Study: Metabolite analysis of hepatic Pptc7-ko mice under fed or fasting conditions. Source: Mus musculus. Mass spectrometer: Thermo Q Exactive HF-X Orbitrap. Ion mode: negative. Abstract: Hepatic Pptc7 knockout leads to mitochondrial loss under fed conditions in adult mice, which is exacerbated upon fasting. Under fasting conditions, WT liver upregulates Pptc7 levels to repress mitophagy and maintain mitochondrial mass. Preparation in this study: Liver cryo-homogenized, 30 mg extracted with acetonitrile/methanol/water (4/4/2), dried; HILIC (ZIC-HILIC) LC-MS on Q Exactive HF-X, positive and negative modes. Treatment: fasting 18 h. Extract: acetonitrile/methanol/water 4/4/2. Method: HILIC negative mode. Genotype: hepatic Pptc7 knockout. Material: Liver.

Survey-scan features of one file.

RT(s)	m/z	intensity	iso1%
671	74.0237	5.1e6	-
671	222.9776	3.7e6	-
671	344.9175	3.2e6	16
671	295.0336	3.0e6	-
671	267.9393	2.5e6	16
671	284.9504	2.4e6	-
671	268.9367	2.0e6	-
671	264.9339	1.3e6	-
671	196.8945	1.2e6	-
671	373.0109	1.1e6	-
671	211.9101	8.3e5	-
671	440.9054	7.6e5	-
671	242.9367	7.0e5	-
671	248.9293	6.7e5	-
671	366.8656	5.9e5	-
672	326.9066	3.2e6	19
672	140.9603	2.2e6	-
672	188.0560	1.8e6	-
672	170.9514	1.2e6	-
672	420.8889	1.1e6	-
672	131.0454	1.1e6	-
672	156.9356	8.7e5	-
672	360.9223	8.4e5	-
672	370.9133	7.3e5	-
672	207.0143	7.2e5	-
672	296.0448	7.1e5	-
672	252.9147	1.6e6	-
672	492.0669	1.5e6	-
672	313.0600	9.3e5	-
672	260.0777	8.0e5	-
672	622.9914	5.7e5	-
673	290.0883	4.4e6	13
673	300.5026	2.3e6	30
673	166.0173	2.0e6	-
673	340.9967	1.7e6	-
673	386.9837	1.6e6	31
673	578.1273	9.4e5	-
673	734.9822	8.9e5	-
673	210.9914	8.6e5	-
673	200.9935	8.6e5	-
673	379.9855	8.5e5	-
673	99.0077	8.4e5	-
673	85.0285	8.0e5	-
673	254.9912	7.7e5	-
673	499.0609	7.7e5	-
673	307.9882	7.0e5	-
673	541.0947	6.5e5	-
673	598.0012	5.9e5	-
673	176.9330	5.5e5	-
673	312.8559	1.2e6	-
673	309.8558	8.2e5	-
673	135.9701	8.1e5	-
673	218.0304	7.0e5	-
673	314.8580	6.7e5	-
673	353.0392	5.8e5	-
674	292.8916	5.1e6	-
674	135.0290	4.6e6	5
674	236.9878	3.6e6	-
674	246.0619	3.3e6	15
674	199.0009	2.5e6	-
674	209.0299	2.5e6	-
674	276.9787	2.1e6	-
674	485.9892	2.0e6	18
674	192.9109	1.7e6	-
674	132.9141	1.2e6	-
674	91.0292	1.1e6	-
674	293.8912	1.0e6	-
674	235.9915	1.0e6	-
674	302.9944	9.7e5	-
674	308.0812	9.1e5	-
674	425.4531	8.8e5	-
674	228.0512	8.8e5	-
674	290.9944	8.7e5	-
674	740.1337	7.8e5	-
674	294.8882	7.2e5	-
674	306.8571	7.0e5	-
674	116.9821	6.8e5	-
674	467.9776	6.5e5	-
674	276.0726	6.3e5	-
674	311.8561	6.2e5	-
674	525.9820	6.0e5	-
674	308.8553	5.9e5	-
674	581.9773	3.7e6	17
674	272.8833	3.5e6	-
674	147.0291	3.3e6	-
674	165.0398	2.8e6	-
674	370.8689	2.0e6	25
674	196.9029	1.6e6	-
674	187.1083	1.5e6	-
674	314.9655	1.1e6	-
674	452.0865	1.1e6	-
674	120.0375	1.0e6	-
674	235.0458	9.8e5	-
674	288.9497	9.5e5	-
674	587.1277	9.2e5	-
674	158.9383	9.0e5	-
674	337.0556	8.6e5	-
674	232.0461	7.5e5	-
674	133.1114	7.0e5	-
674	463.9782	6.2e5	-
674	335.9021	6.1e5	-
674	274.8805	6.0e5	-
674	76.9690	5.7e5	-
675	87.0078	1.7e6	-
675	213.0167	9.7e5	-
675	236.0234	9.1e5	-
675	442.4855	8.4e5	-
675	473.1528	6.7e5	-
675	403.4969	5.8e5	-
675	146.0815	4.7e6	7
675	355.5030	1.2e6	-
675	502.9947	1.1e6	-
676	523.1684	3.5e6	31
676	407.0065	1.8e6	22
676	364.5082	1.2e6	-
676	336.5110	8.6e5	-
676	342.9662	7.3e5	-
676	508.1451	6.7e5	-
676	369.0215	6.5e5	-
676	446.9648	5.5e5	-
677	519.0539	2.8e6	12
677	652.0469	2.1e6	23
677	610.1134	1.9e6	19
677	332.1117	1.2e6	-
677	495.0424	1.2e6	-
677	260.0887	6.6e5	-
677	241.0023	4.6e6	7
677	305.0279	1.9e6	-
677	290.9401	1.3e6	-
677	91.0292	1.1e6	-
677	272.9297	6.2e5	-
677	363.0336	6.2e5	-
678	253.0095	3.4e6	-
678	462.9541	3.2e6	-
678	365.0015	2.0e6	-
678	268.9740	1.8e6	-
678	538.9799	1.7e6	-
678	152.0016	1.6e6	-
678	250.9728	9.5e5	-
678	408.9218	9.3e5	-
678	504.9099	8.5e5	-
678	168.9901	4.5e6	-
678	96.9687	4.4e6	-
678	246.9680	3.4e6	-
678	261.0017	2.5e6	-
678	480.9643	2.4e6	-
678	271.9316	2.3e6	-
678	213.9610	2.1e6	-
678	420.9975	1.8e6	-
678	334.9469	1.8e6	-
678	152.9951	1.8e6	-
678	540.9315	1.6e6	-
678	274.9804	1.4e6	-
678	341.0045	1.3e6	30
678	400.9715	1.1e6	-
678	522.9208	9.5e5	-
678	352.9576	9.0e5	-
678	308.9505	7.4e5	-
678	486.8993	6.4e5	-
678	170.4586	5.8e5	-
678	171.5559	5.7e5	-
678	555.0098	5.7e5	-
678	231.9723	5.6e5	-
678	234.0018	5.4e5	-
679	744.0851	4.3e6	31
679	422.9493	4.3e6	19
679	404.9385	4.0e6	17
679	410.5271	2.5e6	32
679	401.5217	2.1e6	27
679	401.0251	1.6e6	-
679	386.9280	1.6e6	17
679	174.9463	1.3e6	-
679	458.5215	1.2e6	40
679	248.7292	1.2e6	-
679	460.9925	8.8e5	-
679	482.9160	8.7e5	-
679	430.9348	8.3e5	-
679	249.2350	6.3e5	-
679	378.0264	2.3e6	14
679	102.0551	2.2e6	-
679	382.5296	1.8e6	29
679	386.0624	1.5e6	-
679	488.5046	1.2e6	-
679	694.2221	1.0e6	23
679	766.0664	9.8e5	-
679	449.5154	8.7e5	-
679	294.9935	8.2e5	-
679	421.5181	5.8e5	-
680	111.0079	2.7e6	-
680	406.0020	2.1e6	-
680	351.0156	9.2e5	-
680	328.9380	7.3e5	-
680	409.1101	5.7e5	-
681	270.9682	4.6e6	-
681	272.8833	3.7e6	-
681	273.0382	3.3e6	-
681	501.1316	2.1e6	18
681	103.0391	2.0e6	-
681	211.0009	1.9e6	-
681	480.9725	1.0e6	-
681	288.9787	1.0e6	-
681	464.0984	9.8e5	-
681	262.9533	8.6e5	-
681	117.9278	7.2e5	-
681	402.9949	4.8e6	-
681	384.9666	4.6e6	11
681	336.8987	3.2e6	23
681	465.9913	2.3e6	19
681	388.0141	2.2e6	13
681	462.9447	1.1e6	-
681	130.9565	9.2e5	-
681	396.8652	8.6e5	39
681	273.8831	8.5e5	-
681	296.0518	7.8e5	-
681	335.9025	7.6e5	-
681	480.9542	7.6e5	-
681	543.9687	6.8e5	-
681	324.9455	6.6e5	-
681	311.0151	6.4e5	-
681	626.0525	5.6e5	-
682	256.9193	6.5e5	-
682	414.8756	6.3e5	29
682	266.0096	6.2e5	-
683	91.0292	1.0e6	-
683	304.0610	1.5e6	13
684	326.0741	1.7e6	30
684	653.1555	1.1e6	26
684	307.1148	5.6e5	-
685	313.0444	3.1e6	9
685	330.5751	1.2e6	30
685	236.9529	2.4e6	20
685	662.1580	1.8e6	26
685	395.0879	1.2e6	10
685	332.1717	7.1e5	21
686	220.0646	4.8e6	9
686	237.9502	1.6e6	-
686	101.0598	7.7e5	-
686	462.1107	7.2e5	22
686	350.8607	6.0e5	-
686	156.9977	3.3e6	4
687	252.4908	8.1e5	-
688	156.0006	4.7e6	-
688	217.0027	4.2e6	-
688	505.9887	4.0e6	-
688	247.0571	2.3e6	11
688	295.9203	8.3e5	-
688	229.0464	8.3e5	-
689	201.0251	1.8e6	-
689	243.0274	1.5e6	-
689	467.0350	1.4e6	13
689	527.9701	9.6e5	12
689	174.9610	7.9e5	-
689	234.9757	7.1e5	-
689	274.8802	6.4e5	-
689	334.8968	6.0e5	-
689	88.0394	1.5e6	-
689	91.0292	1.0e6	-
690	210.9313	3.6e6	-
690	174.9539	4.3e6	-
690	259.0224	4.3e6	10
690	292.9460	4.1e6	-
690	233.9240	4.1e6	12
690	286.9121	3.5e6	-
690	314.9303	3.0e6	-
690	234.9213	2.9e6	-
690	430.8356	2.8e6	32
690	311.9017	2.3e6	-
690	293.8911	1.9e6	-
690	315.9271	1.8e6	-
690	312.8989	1.6e6	20
690	508.8129	1.4e6	36
690	469.8857	1.3e6	27
690	157.0052	1.2e6	-
690	325.6018	1.0e6	30
690	209.9338	9.9e5	-
690	412.8249	9.8e5	31
690	652.2115	9.7e5	28
690	154.8759	8.9e5	-
690	252.9874	8.6e5	-
690	263.4763	8.4e5	-
690	550.7698	7.8e5	37
690	474.8425	7.4e5	42
690	336.9999	7.0e5	-
690	364.8892	7.0e5	27
690	448.8462	6.4e5	33
690	352.8576	6.4e5	27
690	155.1245	5.8e5	-
691	288.9090	1.6e6	-
691	294.8881	1.3e6	-
691	373.8977	8.2e5	-
691	254.9610	7.9e5	-
691	203.0669	6.9e5	-
691	143.9906	5.6e5	-
692	95.9792	6.9e5	-
692	307.1149	5.6e5	-
693	136.9903	1.4e6	-
693	275.0886	1.3e6	17
693	557.0654	7.4e5	57
693	293.9453	6.7e5	-
694	195.9053	3.5e6	9
694	290.0995	3.4e6	14
694	261.0728	3.2e6	10
694	367.0103	3.0e6	9
694	111.0078	1.9e6	-
694	318.5117	1.5e6	-
694	205.0350	1.2e6	-
694	192.9109	1.0e6	-
694	477.9995	9.1e5	-
694	585.0650	9.0e5	46
694	444.9877	7.2e5	-
694	205.0714	5.6e5	-
694	400.0218	3.8e6	12
694	518.0055	2.6e6	22
694	248.9837	2.2e6	-
694	288.0059	2.0e6	-
694	87.0078	1.3e6	-
694	147.0291	1.2e6	-
694	556.0630	1.1e6	41
694	378.0263	1.1e6	-
694	358.0005	7.7e5	-
694	236.9876	7.7e5	-
694	212.9622	5.8e5	-
694	604.0565	5.6e5	62
695	422.0877	4.9e6	20
695	154.9745	4.5e6	-
695	298.0334	3.9e6	12
695	384.0329	3.4e6	8
695	547.0566	3.4e6	38
695	322.9298	2.7e6	-
695	232.9522	2.5e6	-
695	226.9416	2.4e6	-
695	156.9356	2.2e6	-
695	565.0684	2.0e6	39
695	184.9851	1.9e6	-
695	422.0174	1.7e6	15
695	361.6053	1.0e6	-
695	574.0735	9.6e5	64
695	148.9638	9.4e5	-
695	461.9758	7.4e5	-
695	356.3870	7.0e5	72
695	539.9538	6.5e5	-
695	362.4908	6.4e5	-
695	382.3796	6.3e5	41
695	262.9628	5.8e5	-
695	310.9296	5.6e5	-
696	579.9618	1.9e6	22
696	420.0216	1.1e6	-
696	725.1095	8.6e5	-
696	128.0345	4.5e6	-
696	460.0282	4.1e6	10
696	519.9945	2.4e6	24
696	482.0096	1.3e6	-
696	428.1316	1.3e6	-
696	112.0507	1.0e6	-
696	324.9183	7.1e5	-
697	243.0985	7.1e5	-
697	80.9623	6.7e5	-
697	273.0018	2.7e6	-
697	292.9235	2.3e6	-
697	257.1142	1.7e6	-
697	158.9247	1.1e6	-
697	174.9878	1.0e6	-
697	159.9645	8.4e5	-
697	297.1068	6.2e5	-
698	236.9025	4.1e6	-
698	334.8799	2.6e6	-
698	394.8454	1.9e6	-
698	332.8895	1.5e6	-
698	272.9239	1.2e6	-
698	198.9174	1.1e6	-
698	336.0162	1.0e6	-
698	373.1018	1.0e6	-
698	514.7794	8.9e5	-
698	392.8567	4.2e6	-
698	296.8693	3.3e6	-
698	375.8463	2.1e6	-
698	255.9127	1.2e6	-
698	197.8945	1.0e6	-
698	454.8121	9.5e5	-
698	679.1942	9.3e5	-
698	410.8675	8.3e5	-
698	494.7803	7.6e5	-
698	276.8952	6.9e5	-
698	530.8017	6.4e5	-
698	336.8871	5.8e5	-
698	78.9451	5.7e5	-
699	96.9068	3.4e6	-
699	174.7966	1.5e6	-
699	78.9126	1.3e6	-
699	97.0317	1.2e6	-
699	175.0941	8.7e5	-
699	452.0495	7.1e5	-
699	79.0028	6.7e5	-
699	140.9076	6.6e5	-
699	303.1310	5.5e5	-
699	97.0296	1.8e6	-
700	128.0345	4.7e6	-
700	117.0184	4.0e6	-
700	299.1014	7.3e5	-
700	393.8564	6.8e5	-
